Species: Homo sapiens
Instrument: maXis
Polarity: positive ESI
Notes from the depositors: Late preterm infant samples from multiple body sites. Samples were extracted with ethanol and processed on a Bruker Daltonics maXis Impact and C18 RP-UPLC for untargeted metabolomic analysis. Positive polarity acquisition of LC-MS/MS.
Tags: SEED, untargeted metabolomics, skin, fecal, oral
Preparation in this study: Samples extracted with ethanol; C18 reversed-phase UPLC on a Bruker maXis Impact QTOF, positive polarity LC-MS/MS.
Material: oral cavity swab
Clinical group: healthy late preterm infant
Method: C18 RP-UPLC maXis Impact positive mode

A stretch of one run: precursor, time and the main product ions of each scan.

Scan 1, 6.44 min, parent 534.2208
ProductMz: 105.0317 113.0571 149.0570 150.0599 193.0822 351.1367
RelativeIntensity: 9 3 100 11 9 3

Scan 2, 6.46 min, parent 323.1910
ProductMz: 109.0027 136.9972 155.0070 211.0702
RelativeIntensity: 12 100 13 4

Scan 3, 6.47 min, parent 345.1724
ProductMz: 93.0682 95.0847 105.0314 106.0359 119.0470 121.0976 149.0571 158.9779 163.0723 164.0741 215.0390 233.0508 289.1113 290.1147 345.1730
RelativeIntensity: 3 2 72 3 2 2 8 5 62 8 8 17 40 9 100

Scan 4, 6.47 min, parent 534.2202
ProductMz: 105.0318 113.0579 149.0568 150.0595 193.0824
RelativeIntensity: 9 4 100 11 10

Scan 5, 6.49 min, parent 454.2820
ProductMz: 95.0822 109.0993 149.0567 155.0057 282.2711 283.2802 313.2663 314.2701
RelativeIntensity: 3 4 3 5 13 3 100 23

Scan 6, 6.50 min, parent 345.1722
ProductMz: 95.0844 105.0314 106.0349 149.0590 163.0723 164.0757 229.1881 233.0508 289.1101 345.1729
RelativeIntensity: 4 100 10 8 100 9 4 4 14 17

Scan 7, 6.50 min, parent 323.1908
ProductMz: 95.0818 98.9827 109.0022 136.9713 136.9971 138.9786 149.0567 155.0064 156.9866 211.0681 215.0217
RelativeIntensity: 3 3 13 4 100 3 6 14 5 4 5

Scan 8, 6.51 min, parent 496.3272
ProductMz: 86.0950 104.1049 124.9971 184.0691 185.0724 313.2664 478.3181 496.3277
RelativeIntensity: 5 24 7 100 6 5 4 17

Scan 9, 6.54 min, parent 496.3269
ProductMz: 86.0949 104.1050 124.9972 184.0691 185.0722 313.2675 478.3181 496.3269
RelativeIntensity: 5 25 7 100 7 4 3 14

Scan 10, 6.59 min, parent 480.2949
ProductMz: 95.0833 97.0623 97.0991 105.0312 107.0843 109.1018 111.0779 111.1151 119.0831 121.0997 125.0923 133.0975 149.1279 153.0885 163.0717 164.0765 215.0145 249.9892 267.9926 308.2862 309.1646 310.1064 339.2800 340.2781 362.1159 427.2806 477.2672
RelativeIntensity: 10 6 14 97 6 7 8 6 6 8 8 6 7 6 78 11 8 10 6 23 6 10 100 18 20 8 8

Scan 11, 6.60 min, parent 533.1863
ProductMz: 105.0311 106.0344 163.0714 164.0747 178.9968 197.0072 215.0173 359.0705 362.1177 363.1213 399.0997 503.1239 504.1267 505.1295 521.1325 522.1370
RelativeIntensity: 97 9 75 9 4 8 13 5 82 10 11 100 30 7 11 4

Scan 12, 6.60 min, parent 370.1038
ProductMz: 95.0465 105.0313 106.0344 150.9807 163.0716 164.0732 191.0117 209.0204 212.9799 253.0089 357.0339
RelativeIntensity: 3 100 7 8 37 4 4 10 5 17 4
